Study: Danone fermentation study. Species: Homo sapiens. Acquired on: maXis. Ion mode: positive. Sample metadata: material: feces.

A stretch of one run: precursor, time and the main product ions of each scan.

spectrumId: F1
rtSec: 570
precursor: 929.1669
msms:
  929.1642: 100
  621.4214: 23
  679.4609: 21
  447.2920: 21
  737.4986: 20
  563.3816: 19
  505.3334: 18
  795.5343: 18
  911.6198: 14
  853.5942: 13
  926.7075: 13
  117.0901: 13
  175.1347: 13
  927.1848: 13
  233.1730: 12
  101.0942: 12
  796.5437: 11
  81.0303: 10
  921.1548: 10
  115.0736: 8
  331.2131: 8
  680.4656: 8

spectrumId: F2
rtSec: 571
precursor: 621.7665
msms:
  619.3683: 100
  117.0890: 61
  447.2912: 60
  619.0823: 53
  186.1241: 53
  81.0298: 51
  247.8276: 41
  215.1436: 39
  380.2428: 36
  389.2457: 35
  619.4366: 35
  563.3726: 34
  99.0781: 34
  409.2589: 33
  233.1761: 32
  467.3092: 30
  438.7913: 30
  273.1867: 29
  175.1300: 29
  554.3674: 27
  302.2083: 24
  505.3346: 24

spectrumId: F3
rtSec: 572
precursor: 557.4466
msms:
  557.4460: 100
  264.2672: 10
  199.1253: 7
  268.1964: 6
  536.5016: 5
  489.3802: 5
  488.3705: 4
  242.1810: 4
  265.2734: 3
  282.2763: 3
  501.3932: 3
  252.2735: 2
  555.4423: 2
  554.3351: 2
  121.0991: 2
  555.3876: 2
  513.2884: 2
  537.5126: 2
  554.8687: 2
  518.4874: 2
  254.1740: 2
  227.1592: 2

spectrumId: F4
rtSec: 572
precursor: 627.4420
msms:
  267.1799: 100
  117.0894: 83
  505.3344: 81
  186.1237: 66
  247.8294: 57
  621.4253: 57
  380.2437: 50
  447.2936: 47
  244.1668: 47
  409.2684: 44
  563.3710: 42
  215.1380: 38
  622.4261: 37
  175.1326: 36
  389.2496: 34
  438.2906: 34
  81.0296: 32
  157.0998: 31
  213.1106: 29
  306.2032: 28
  625.4857: 28
  627.4329: 28

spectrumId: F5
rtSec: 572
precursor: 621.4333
msms:
  117.0899: 100
  175.1337: 81
  247.8305: 68
  619.3712: 60
  81.0305: 60
  186.1246: 59
  389.2502: 55
  505.3322: 53
  244.1656: 51
  380.2475: 41
  496.3321: 38
  618.7458: 38
  302.2057: 37
  467.3092: 37
  157.1057: 36
  447.2894: 35
  273.1870: 33
  233.1739: 32
  619.0810: 31
  563.3766: 30
  267.1784: 29
  115.0730: 27

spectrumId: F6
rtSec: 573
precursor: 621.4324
msms:
  117.0898: 100
  81.0294: 94
  186.1247: 80
  273.1883: 72
  619.3635: 68
  247.8307: 68
  175.1308: 66
  447.2894: 63
  215.1439: 61
  267.1762: 58
  244.1648: 51
  233.1747: 46
  619.4263: 46
  99.0780: 40
  438.2895: 40
  389.2477: 38
  409.2686: 38
  302.2077: 36
  228.8147: 35
  619.0732: 32
  305.8714: 30
  331.2227: 30

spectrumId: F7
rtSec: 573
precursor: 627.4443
msms:
  117.0887: 100
  447.2955: 83
  621.4155: 80
  389.2530: 77
  247.8294: 74
  563.3719: 67
  267.1775: 65
  81.0293: 62
  505.3316: 56
  302.2068: 54
  409.2650: 53
  627.4480: 51
  438.2889: 48
  186.1215: 44
  331.2143: 41
  273.1844: 40
  621.7637: 34
  561.3641: 33
  175.1304: 33
  351.2241: 33
  101.0994: 32
  286.8587: 30

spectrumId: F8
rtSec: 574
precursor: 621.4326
msms:
  505.3340: 100
  117.0893: 99
  619.3620: 96
  186.1242: 88
  215.1440: 82
  409.2675: 69
  81.0294: 66
  175.1324: 65
  233.1755: 56
  247.8308: 56
  447.2881: 53
  273.1869: 53
  389.2600: 53
  438.2881: 52
  380.2471: 51
  619.0756: 50
  87.0424: 50
  248.1618: 46
  244.1648: 45
  563.3732: 43
  228.8177: 43
  267.1797: 41

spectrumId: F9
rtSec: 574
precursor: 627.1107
msms:
  117.0898: 100
  389.2583: 43
  505.3406: 41
  513.2579: 39
  625.5014: 39
  267.1750: 38
  305.8673: 36
  447.2875: 35
  291.2158: 34
  621.4168: 33
  99.0790: 31
  625.3792: 28
  438.2958: 28
  87.0431: 27
  81.0317: 26
  273.1852: 26
  496.3289: 25
  325.2233: 25
  244.1658: 24
  468.3064: 24
  467.3011: 23
  233.1679: 23

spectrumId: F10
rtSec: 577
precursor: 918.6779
msms:
  117.0894: 100
  175.1326: 95
  273.1866: 89
  244.1656: 72
  233.1747: 68
  621.4183: 64
  302.2083: 62
  447.2928: 60
  157.1202: 56
  795.5463: 54
  737.4990: 53
  331.2279: 50
  679.4594: 50
  101.0945: 49
  186.1250: 47
  215.1446: 47
  87.0427: 46
  389.2583: 45
  115.0741: 43
  99.0782: 41
  505.3328: 41
  677.9752: 39

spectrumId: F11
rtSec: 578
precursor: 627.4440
msms:
  505.3307: 100
  117.0903: 93
  186.1217: 76
  215.1460: 71
  447.2911: 65
  621.4166: 60
  99.0798: 60
  267.1750: 56
  389.2538: 55
  625.4968: 54
  247.8289: 52
  563.3806: 52
  409.2699: 52
  87.0431: 46
  273.1934: 45
  286.8625: 41
  81.0282: 37
  380.2470: 37
  438.7885: 37
  331.2149: 36
  115.0755: 34
  506.3394: 33

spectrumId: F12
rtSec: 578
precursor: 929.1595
msms:
  929.1649: 100
  679.4609: 33
  505.3357: 32
  87.0427: 31
  737.5008: 28
  621.4181: 25
  563.3767: 25
  795.5402: 21
  853.5873: 18
  302.2073: 17
  447.3011: 16
  99.0792: 15
  738.5081: 15
  927.1888: 15
  175.1314: 15
  920.6494: 12
  389.2489: 11
  796.5453: 11
  926.6867: 9
  680.4599: 9
  331.2310: 9
  908.1287: 9

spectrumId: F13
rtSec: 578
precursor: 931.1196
msms:
  931.1254: 100
  929.1646: 67
  928.6402: 31
  928.1444: 23
  907.6129: 15
  621.4188: 13
  737.4985: 12
  87.0427: 12
  117.0893: 11
  853.5876: 10
  679.4612: 10
  911.6223: 9
  563.3778: 9
  795.5406: 8
  921.1582: 8
  175.1321: 8
  680.4640: 8
  927.1885: 7
  447.2922: 7
  331.2200: 6
  738.5156: 6
  564.3876: 5

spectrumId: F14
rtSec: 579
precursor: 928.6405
msms:
  928.6433: 100
  621.4165: 70
  679.4594: 62
  87.0417: 61
  563.3739: 53
  795.5461: 48
  908.1269: 40
  389.2518: 39
  505.3317: 38
  911.6209: 34
  737.5054: 33
  175.1329: 30
  907.6012: 29
  925.6572: 29
  99.0788: 28
  81.0300: 27
  622.4199: 24
  926.1775: 24
  447.2935: 22
  908.6165: 22
  920.6644: 21
  117.0912: 20

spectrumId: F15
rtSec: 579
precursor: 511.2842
msms:
  142.9374: 100
  282.2785: 27
  509.5026: 18
  254.2494: 17
  511.2784: 14
  160.9476: 8
  283.2825: 4
  253.2641: 4
  508.5874: 4

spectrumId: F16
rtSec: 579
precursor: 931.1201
msms:
  931.1204: 100
  929.1672: 49
  928.6432: 31
  928.1469: 30
  907.6201: 15
  87.0434: 12
  908.1218: 11
  737.4973: 8
  679.4589: 7
  505.3316: 6
  795.5413: 6
  389.2481: 5
  563.3824: 5
  447.2953: 5
  117.0890: 5
  908.6229: 5
  175.1320: 5
  99.0780: 4
  796.5575: 4
  911.6326: 4
  621.4180: 4
  115.0738: 4

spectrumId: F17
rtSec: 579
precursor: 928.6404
msms:
  928.6411: 100
  87.0430: 69
  908.1259: 32
  563.3754: 28
  925.6561: 26
  737.5006: 25
  505.3383: 24
  621.4216: 24
  447.2857: 23
  907.6184: 20
  926.1707: 20
  926.6588: 20
  926.6933: 20
  853.5881: 17
  679.4591: 16
  175.1333: 15
  81.0679: 13
  99.0784: 12
  908.6131: 12
  795.5427: 12
  389.2570: 11
  796.5547: 11

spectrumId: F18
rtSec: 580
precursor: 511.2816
msms:
  142.9374: 100
  509.5043: 39
  282.2768: 26
  254.2468: 25
  511.2806: 15
  160.9484: 7
  271.2729: 7
  299.3058: 7
  255.2509: 6
  508.5768: 5
  281.2935: 4
  253.2597: 4
  283.2820: 4

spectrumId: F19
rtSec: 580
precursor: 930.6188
msms:
  930.6191: 100
  928.1407: 27
  928.6440: 26
  87.0426: 21
  907.6154: 12
  908.1140: 10
  795.5508: 5
  679.4592: 5
  203.1271: 5
  737.4942: 5
  233.1753: 5
  621.4181: 5
  908.6201: 4
  81.0290: 4
  505.3306: 4
  261.1673: 4
  117.0898: 3
  99.0768: 3
  853.5870: 3
  313.1944: 3
  447.2991: 3
  921.1621: 3

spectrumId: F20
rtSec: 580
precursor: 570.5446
msms:
  570.5480: 100
  552.5364: 71
  284.2946: 42
  164.9194: 38
  534.5161: 25
  266.2879: 23
  267.2916: 15
  553.5300: 8
  528.2666: 7
  535.5532: 7
  337.1054: 6
  117.0916: 6
  302.2995: 6
  554.5334: 6
  552.4769: 6
  535.5169: 5
  525.9241: 5
  307.0207: 5
  83.0806: 5
  294.1335: 5
  567.5704: 5
  568.4406: 5

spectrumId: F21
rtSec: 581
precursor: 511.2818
msms:
  142.9378: 100
  509.5032: 42
  254.2472: 19
  282.2788: 18
  511.2843: 15
  160.9494: 13
  299.3044: 10
  271.2754: 7
  253.2605: 6
  144.9333: 5
  226.2134: 4
  508.5782: 4

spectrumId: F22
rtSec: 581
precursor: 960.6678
msms:
  960.6675: 100
  958.6883: 13
  958.1840: 11
  795.5405: 5
  621.4235: 4
  679.4561: 4
  737.5081: 4
  956.6854: 3
  735.5106: 3
  853.5873: 3
  680.4631: 3
  87.0420: 3
  447.2912: 3
  958.8932: 2
  957.6953: 2
  957.1520: 2
  957.1882: 2
  563.3957: 2
  233.1708: 2
  505.3370: 2
  912.6208: 2
  564.3770: 2

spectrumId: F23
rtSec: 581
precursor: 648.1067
msms:
  337.1056: 100
  648.1072: 90
  254.9591: 25
  236.9462: 12
  338.1061: 10
  115.9638: 9
  215.1436: 8
  213.9274: 7
  175.1320: 7
  231.9439: 7
  256.9557: 7
  81.0300: 7
  117.0898: 7
  505.3329: 7
  267.1826: 6
  331.2301: 6
  503.3200: 6
  186.1222: 6
  325.2191: 6
  233.9355: 5
  409.2707: 5
  232.9046: 5

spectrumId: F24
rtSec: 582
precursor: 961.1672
msms:
  961.1702: 100
  958.6911: 22
  958.1934: 20
  959.1950: 17
  959.6574: 17
  957.6755: 6
  957.1824: 4
  737.5077: 4
  679.4503: 3
  563.3776: 3
  99.0807: 2
  795.5467: 2
  117.0898: 2
  957.3196: 2
  273.1865: 2
  175.1332: 2
  447.2886: 2
  337.1067: 2
  853.5874: 2
  233.1742: 2
  738.5196: 2
  313.1965: 1

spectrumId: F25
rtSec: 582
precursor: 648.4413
msms:
  648.4437: 100
  337.1037: 70
  338.1082: 14
  254.9590: 10
  236.9464: 9
  117.0893: 7
  215.1451: 6
  186.1248: 6
  213.9321: 5
  231.9435: 5
  608.4150: 5
  267.1732: 5
  563.3653: 5
  247.8322: 5
  447.2887: 5
  646.7974: 4
  175.1339: 4
  273.1843: 4
  142.9391: 4
  438.7941: 4
  622.4107: 4
  232.9065: 4

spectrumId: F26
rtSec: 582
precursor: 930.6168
msms:
  930.6232: 100
  928.1382: 22
  928.6443: 21
  87.0428: 13
  908.1172: 10
  907.6118: 9
  203.1297: 5
  175.1301: 4
  908.6218: 4
  145.0795: 3
  563.3692: 2
  99.0787: 2
  879.0870: 2
  926.6708: 2
  909.1439: 2
  117.0871: 2
  389.2451: 2
  929.0510: 2
  429.2734: 2
  679.4536: 2
  101.0928: 2
  621.4081: 2

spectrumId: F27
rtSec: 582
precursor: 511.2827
msms:
  142.9378: 100
  254.2452: 15
  511.2813: 14
  509.5055: 12
  282.2769: 9
  160.9474: 8
  271.2737: 7
  144.0792: 5
  283.2826: 5

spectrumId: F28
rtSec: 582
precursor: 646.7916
msms:
  337.1058: 100
  254.9583: 41
  117.0913: 24
  389.2534: 18
  231.9396: 15
  267.1812: 13
  115.9635: 13
  156.9902: 12
  238.9424: 12
  621.4163: 12
  215.1506: 12
  244.1651: 11
  425.2682: 11
  186.1221: 11
  313.1972: 11
  175.1362: 10
  467.3106: 10
  232.9084: 9
  233.1726: 9
  447.2937: 9
  640.7791: 9
  236.9476: 9

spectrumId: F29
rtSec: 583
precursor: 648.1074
msms:
  648.1097: 100
  337.1032: 50
  254.9579: 10
  117.0900: 8
  236.9470: 7
  256.9534: 6
  338.1093: 6
  302.2088: 5
  81.0293: 5
  646.4464: 5
  267.1761: 4
  244.1683: 4
  186.1248: 4
  525.3461: 4
  313.1976: 3
  231.9415: 3
  621.4252: 3
  389.2501: 3
  233.1715: 3
  175.1340: 3
  445.2713: 3
  371.2371: 3

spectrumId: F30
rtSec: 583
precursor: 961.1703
msms:
  961.1708: 100
  959.6625: 18
  958.1857: 15
  958.6851: 13
  959.1907: 10
  505.3337: 4
  957.6825: 4
  679.4626: 4
  117.0894: 3
  737.4984: 3
  853.5884: 2
  563.3738: 2
  957.9978: 2
  621.4126: 2
  175.1329: 2
  795.5416: 2
  447.2899: 2
  911.6393: 2
  958.3499: 2
  81.0292: 2
  233.1713: 1
  796.5687: 1

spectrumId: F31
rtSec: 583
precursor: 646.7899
msms:
  337.1024: 100
  254.9589: 70
  117.0909: 38
  238.9469: 31
  621.4156: 28
  467.3064: 28
  215.1460: 26
  447.2910: 26
  389.2485: 23
  236.9454: 23
  156.9897: 20
  409.2607: 20
  256.9536: 19
  351.2244: 18
  331.2292: 18
  231.9421: 17
  233.1730: 17
  267.8427: 17
  505.3351: 16
  232.9090: 16
  115.9622: 16
  142.9387: 15

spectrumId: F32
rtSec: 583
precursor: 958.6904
msms:
  958.6953: 100
  853.5863: 33
  737.5047: 31
  505.3342: 26
  911.6341: 22
  795.5382: 20
  621.4133: 19
  117.0903: 18
  796.5574: 17
  956.2188: 15
  175.1330: 15
  950.1702: 15
  679.4584: 15
  957.1808: 14
  563.3755: 13
  81.0300: 13
  447.2951: 12
  360.2482: 11
  955.7175: 11
  956.7161: 11
  738.4984: 10
  87.0413: 10

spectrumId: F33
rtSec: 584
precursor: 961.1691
msms:
  961.1696: 100
  958.6929: 18
  958.1909: 17
  959.6599: 15
  959.1942: 11
  679.4573: 5
  795.5423: 4
  737.4984: 3
  505.3347: 3
  738.5089: 3
  621.4247: 3
  117.0893: 3
  957.6838: 3
  175.1321: 3
  447.2992: 3
  99.0788: 2
  87.0425: 2
  563.3714: 2
  796.5503: 2
  853.5900: 2
  958.0110: 2
  911.6210: 1

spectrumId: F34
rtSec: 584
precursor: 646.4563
msms:
  337.1008: 100
  186.1248: 41
  236.9477: 39
  117.0904: 37
  447.2934: 34
  99.0788: 31
  81.0301: 28
  646.4554: 28
  267.1779: 28
  331.2101: 25
  254.9550: 25
  505.3372: 23
  467.3114: 23
  286.8612: 20
  233.1742: 19
  438.2858: 19
  244.1627: 18
  621.4242: 17
  563.3793: 17
  458.3065: 16
  389.2506: 16
  175.1293: 15

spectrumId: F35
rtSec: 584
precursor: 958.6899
msms:
  958.6920: 100
  737.5019: 26
  679.4681: 25
  447.2950: 19
  117.0913: 19
  956.2189: 17
  621.4204: 14
  795.5461: 13
  115.0720: 12
  955.7203: 11
  157.1185: 10
  175.1323: 10
  505.3321: 10
  87.0416: 10
  738.5043: 9
  233.1796: 9
  956.7205: 8
  313.2013: 8
  389.2500: 7
  563.3767: 7
  360.2488: 7
  680.4663: 7

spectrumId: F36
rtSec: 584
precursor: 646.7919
msms:
  337.1042: 100
  117.0899: 70
  186.1241: 68
  325.2159: 51
  267.1787: 47
  646.7912: 42
  447.2903: 40
  563.3790: 40
  244.1674: 39
  254.9568: 38
  302.2081: 37
  621.4243: 34
  505.3375: 33
  175.1326: 30
  438.2854: 29
  247.8276: 28
  215.1451: 28
  248.1674: 27
  233.1721: 26
  467.3086: 25
  641.1161: 25
  409.2684: 23

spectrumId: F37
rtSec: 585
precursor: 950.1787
msms:
  946.1481: 100
  945.6442: 68
  117.0900: 67
  946.6462: 52
  175.1305: 50
  244.1649: 47
  233.1744: 41
  157.1204: 36
  947.1547: 32
  273.1863: 32
  215.1485: 31
  621.4186: 30
  101.0950: 30
  563.3776: 28
  302.2093: 27
  331.2288: 26
  737.4986: 26
  505.3344: 25
  795.5554: 23
  81.0294: 23
  389.2516: 22
  679.4674: 22

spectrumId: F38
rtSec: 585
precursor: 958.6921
msms:
  958.6921: 100
  737.5055: 12
  117.0887: 11
  957.1727: 10
  955.7155: 10
  956.7164: 10
  505.3363: 10
  956.2122: 9
  853.5873: 8
  679.4624: 8
  621.4180: 7
  447.2917: 6
  911.6295: 6
  563.3744: 6
  796.5456: 6
  795.5526: 5
  175.1303: 5
  389.2462: 5
  331.2076: 4
  949.6715: 4
  233.1740: 4
  950.1690: 4

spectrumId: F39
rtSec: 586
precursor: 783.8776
msms:
  783.8730: 100
  781.8806: 23
  782.2225: 20
  87.0420: 12
  781.5453: 9
  583.4011: 8
  781.2065: 8
  496.3257: 7
  175.1336: 6
  737.4960: 6
  679.4583: 5
  621.4161: 5
  215.1489: 5
  776.5477: 5
  115.0736: 5
  157.1002: 4
  409.2725: 4
  438.2852: 4
  305.8726: 4
  554.3757: 4
  780.5674: 4
  81.0296: 4

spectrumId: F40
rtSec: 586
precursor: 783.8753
msms:
  783.8701: 100
  782.2203: 31
  781.8920: 24
  781.5361: 13
  781.2034: 11
  117.0888: 11
  447.2947: 8
  467.3127: 7
  525.3453: 7
  563.3757: 6
  780.5619: 6
  583.3928: 5
  496.3293: 5
  738.4945: 5
  737.5031: 4
  679.4529: 4
  612.4277: 4
  505.3367: 4
  87.0413: 4
  438.2867: 4
  780.2382: 4
  409.2659: 4

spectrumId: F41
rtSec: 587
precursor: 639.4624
msms:
  117.0892: 100
  447.2928: 88
  247.8305: 84
  438.2885: 83
  81.0295: 80
  186.1253: 72
  467.3125: 72
  409.2656: 65
  244.1649: 61
  389.2511: 60
  215.1433: 59
  99.0794: 58
  175.1316: 56
  563.3749: 55
  621.4167: 52
  496.3251: 44
  505.3348: 43
  233.1748: 42
  87.0423: 41
  603.4105: 41
  554.3649: 39
  325.2009: 36

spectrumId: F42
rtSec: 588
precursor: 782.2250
msms:
  782.2197: 100
  117.0889: 58
  175.1351: 40
  737.5001: 23
  780.5641: 21
  779.5521: 21
  233.1741: 20
  467.3109: 20
  363.9178: 19
  447.2985: 18
  563.3723: 17
  778.5458: 17
  87.0422: 17
  438.2898: 16
  780.2249: 16
  389.2623: 14
  583.3969: 14
  496.3289: 14
  81.0297: 14
  101.0951: 13
  267.1719: 13
  525.8589: 13

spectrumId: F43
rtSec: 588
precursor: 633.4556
msms:
  117.0900: 100
  108.0850: 75
  175.1324: 49
  137.1067: 38
  166.1261: 36
  631.4029: 35
  447.2921: 34
  99.0783: 32
  253.8506: 30
  215.1498: 29
  195.8037: 27
  389.2493: 25
  115.0756: 24
  273.1904: 24
  244.1653: 24
  233.1766: 22
  101.0946: 21
  349.2641: 21
  87.0424: 20
  195.1488: 20
  621.4219: 18
  631.4836: 17

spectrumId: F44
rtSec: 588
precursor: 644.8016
msms:
  447.2893: 100
  247.8303: 96
  186.1232: 94
  621.4218: 94
  117.0897: 93
  389.2529: 91
  248.1632: 74
  563.3729: 73
  409.2669: 66
  305.8737: 65
  505.3322: 65
  267.1749: 61
  215.1425: 60
  438.2874: 57
  409.7679: 56
  99.0803: 55
  380.2432: 47
  306.2070: 46
  467.8072: 43
  175.1319: 43
  302.2122: 43
  496.3288: 41

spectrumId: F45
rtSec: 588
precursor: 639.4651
msms:
  117.0912: 100
  267.1729: 70
  409.2668: 68
  99.0796: 67
  247.8292: 61
  380.2499: 59
  389.2520: 54
  186.1253: 52
  525.3541: 52
  447.2917: 49
  621.4147: 47
  175.1314: 42
  438.7865: 42
  244.1666: 37
  563.3754: 37
  248.1627: 35
  505.3315: 34
  467.3030: 32
  215.1466: 30
  496.3280: 29
  408.2648: 28
  438.2820: 26

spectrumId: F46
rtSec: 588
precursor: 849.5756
msms:
  849.5746: 100
  847.6019: 51
  847.0923: 23
  157.1200: 19
  846.0816: 13
  142.9365: 11
  845.5926: 10
  808.0132: 10
  826.5787: 10
  99.0805: 9
  175.1350: 9
  845.5521: 9
  827.0627: 9
  264.8426: 8
  115.0712: 7
  429.2765: 7
  337.1090: 7
  827.5677: 7
  845.0769: 7
  397.2690: 6
  257.1637: 6
  273.1958: 6

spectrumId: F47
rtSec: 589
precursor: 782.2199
msms:
  782.2250: 100
  779.5205: 36
  233.1726: 32
  117.0897: 26
  99.0797: 23
  780.5266: 22
  780.5676: 21
  621.4202: 17
  737.4909: 17
  325.2174: 17
  409.2771: 16
  554.3713: 15
  467.3108: 15
  583.4033: 14
  496.3288: 13
  679.4572: 13
  304.2234: 12
  448.2976: 12
  661.4540: 11
  159.1385: 11
  380.2514: 11
  776.2209: 10

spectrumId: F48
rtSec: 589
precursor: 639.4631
msms:
  389.2534: 100
  447.2917: 92
  117.0896: 80
  247.8283: 74
  621.4164: 68
  244.1655: 51
  505.3422: 51
  409.2695: 50
  438.7896: 49
  175.1331: 49
  467.8083: 48
  248.1647: 45
  233.1743: 44
  273.1936: 40
  438.2859: 40
  306.2114: 39
  99.0791: 39
  81.0280: 35
  267.1753: 34
  409.7558: 33
  313.1980: 32
  186.1221: 31

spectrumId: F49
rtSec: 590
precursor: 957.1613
msms:
  957.1658: 100
  737.5042: 96
  853.5851: 93
  795.5456: 84
  563.3754: 80
  679.4659: 80
  621.4199: 79
  117.0898: 78
  87.0429: 69
  175.1334: 64
  505.3403: 61
  937.1382: 60
  738.5021: 57
  937.6396: 54
  911.6281: 48
  796.5457: 44
  912.6335: 43
  331.2112: 39
  447.2902: 37
  936.6335: 36
  389.2507: 34
  854.5983: 32

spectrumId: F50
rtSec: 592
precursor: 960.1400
msms:
  960.1418: 100
  958.1832: 62
  957.1646: 26
  957.6646: 24
  87.0426: 16
  621.4185: 15
  737.5048: 14
  505.3353: 11
  795.5414: 9
  679.4542: 8
  117.0900: 8
  447.2868: 8
  937.1313: 8
  563.3786: 7
  853.5814: 7
  936.6414: 6
  175.1325: 6
  937.6422: 5
  796.5495: 5
  233.1729: 5
  622.4238: 5
  956.2203: 5

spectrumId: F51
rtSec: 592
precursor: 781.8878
msms:
  781.8828: 100
  737.5009: 40
  554.3745: 38
  779.5091: 33
  780.2318: 32
  389.2563: 31
  117.0891: 30
  467.8101: 29
  233.1736: 27
  563.3762: 27
  583.8946: 26
  157.1238: 26
  438.7876: 26
  583.3892: 26
  505.3358: 25
  99.0794: 24
  87.0427: 23
  679.4605: 23
  175.1286: 22
  305.8685: 22
  496.8345: 22
  778.5510: 22

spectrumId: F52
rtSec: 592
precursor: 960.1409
msms:
  960.1434: 100
  958.1886: 61
  957.6660: 30
  957.1672: 21
  87.0437: 12
  679.4584: 8
  937.1382: 7
  621.4160: 7
  737.5011: 6
  795.5459: 6
  853.5894: 5
  175.1325: 5
  937.6454: 5
  936.6455: 5
  563.3783: 5
  505.3370: 5
  99.0794: 4
  81.0296: 3
  911.6313: 3
  447.2976: 3
  738.5117: 3
  564.3797: 3

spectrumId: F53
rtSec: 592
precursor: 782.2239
msms:
  782.2240: 100
  117.0905: 37
  563.3777: 35
  737.5114: 34
  679.4630: 33
  175.1307: 32
  505.3302: 31
  409.2636: 29
  621.4165: 29
  779.5260: 28
  447.2937: 28
  99.0804: 24
  583.3914: 24
  438.2901: 23
  738.4932: 23
  87.0431: 22
  525.3453: 21
  438.7907: 20
  780.5351: 20
  215.1478: 19
  467.3116: 18
  157.1208: 18

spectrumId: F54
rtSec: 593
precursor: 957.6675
msms:
  957.6684: 100
  795.5419: 51
  621.4172: 42
  937.1417: 41
  87.0424: 41
  447.2950: 38
  505.3362: 37
  679.4661: 33
  936.6326: 32
  563.3705: 31
  737.5071: 30
  937.6367: 29
  853.5715: 27
  955.7076: 26
  117.0906: 23
  738.5034: 18
  955.1935: 17
  796.5550: 17
  680.4515: 16
  175.1314: 15
  157.1044: 15
  954.7054: 15

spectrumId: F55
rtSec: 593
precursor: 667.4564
msms:
  667.4536: 100
  665.4507: 15
  665.7883: 13
  175.1322: 12
  87.0418: 11
  142.9352: 11
  387.2329: 11
  664.4772: 11
  247.8216: 11
  157.0999: 10
  416.2736: 10
  117.0912: 9
  648.7822: 9
  325.2018: 9
  176.1398: 8
  229.1430: 8
  563.3814: 8
  331.2117: 7
  665.1158: 7
  81.0284: 7
  313.1957: 7
  631.1624: 7

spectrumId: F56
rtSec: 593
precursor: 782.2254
msms:
  782.2250: 100
  467.3098: 19
  496.3298: 19
  737.5049: 18
  525.3528: 18
  175.1336: 17
  780.2316: 16
  679.4590: 14
  563.3723: 13
  325.2196: 12
  99.0794: 12
  383.2600: 12
  157.1216: 12
  409.2657: 12
  233.1728: 12
  447.2924: 11
  117.0864: 11
  186.1239: 11
  389.2505: 11
  621.4253: 10
  780.5823: 10
  438.2900: 9

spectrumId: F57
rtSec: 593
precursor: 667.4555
msms:
  667.4547: 100
  175.1295: 12
  186.1225: 10
  117.0876: 9
  81.0315: 9
  157.1028: 9
  648.1077: 7
  664.4916: 7
  665.8109: 7
  467.3099: 6
  215.1478: 6
  177.1151: 5
  273.1873: 5
  87.0426: 5
  247.8347: 5
  365.1439: 5
  389.2416: 5
  409.2731: 5
  311.2979: 4
  664.4458: 4
  149.0992: 4
  267.8801: 4

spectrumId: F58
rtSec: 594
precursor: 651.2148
msms:
  648.4427: 100
  648.1082: 87
  337.1061: 66
  648.7783: 64
  649.1123: 28
  338.1098: 13
  649.4467: 9
  647.7602: 6
  647.4301: 4

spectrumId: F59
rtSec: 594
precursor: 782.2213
msms:
  782.2234: 100
  117.0891: 19
  447.2908: 16
  233.1734: 14
  175.1309: 14
  780.5704: 14
  779.5428: 14
  621.4200: 13
  99.0786: 13
  273.1876: 12
  467.3077: 12
  438.2849: 12
  737.5009: 11
  101.0952: 11
  496.3319: 11
  612.4141: 11
  679.4528: 11
  525.3521: 10
  87.0438: 10
  409.2657: 10
  563.3811: 10
  157.1198: 10

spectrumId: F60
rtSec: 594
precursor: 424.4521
msms:
  424.4523: 100
  200.1993: 3
  397.2285: 2
  422.2244: 2
  256.2580: 2
  228.2235: 2
  201.2036: 2
  234.7778: 2
  422.1260: 2
  407.3201: 2
  255.0594: 2
  257.2626: 2
  277.2317: 2
  371.1381: 1
  167.0429: 1
  359.2062: 1
  158.1525: 1
  286.1115: 1
  162.9776: 1
  174.0522: 1
  206.1198: 1
  404.0021: 1

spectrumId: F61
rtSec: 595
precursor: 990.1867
msms:
  990.1944: 100
  988.6733: 33
  987.7152: 17
  987.2079: 17
  988.2051: 7
  679.4620: 4
  264.1830: 3
  563.3745: 3
  986.2299: 3
  302.2065: 3
  795.5517: 3
  986.7211: 3
  117.0902: 3
  621.4314: 3
  986.1741: 3
  337.1022: 3
  115.0728: 3
  911.6415: 2
  795.5112: 2
  81.0776: 2
  737.5061: 2
  960.6525: 2

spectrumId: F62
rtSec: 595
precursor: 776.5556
msms:
  447.2935: 100
  467.3112: 80
  117.0905: 79
  563.3760: 72
  621.4235: 69
  438.2936: 65
  496.3261: 63
  389.2530: 61
  505.3345: 61
  525.3450: 60
  737.5025: 56
  175.1328: 55
  157.1237: 52
  325.2188: 50
  215.1476: 50
  305.8725: 47
  467.8137: 45
  101.0938: 40
  679.4646: 37
  99.0802: 36
  554.3756: 36
  680.4579: 35

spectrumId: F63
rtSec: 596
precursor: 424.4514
msms:
  424.4529: 100
  200.2015: 5
  365.1410: 2
  422.2254: 2
  200.1577: 2
  174.9911: 1
  379.2296: 1
  180.9889: 1
  323.0586: 1
  366.1500: 1
  228.1443: 1
  241.2821: 1
  376.3266: 1
  130.1181: 1
  205.1991: 1
  228.2292: 1
  257.2665: 1
  87.0397: 1
  349.8622: 1
  371.1482: 1
  320.2874: 1
  101.0759: 1
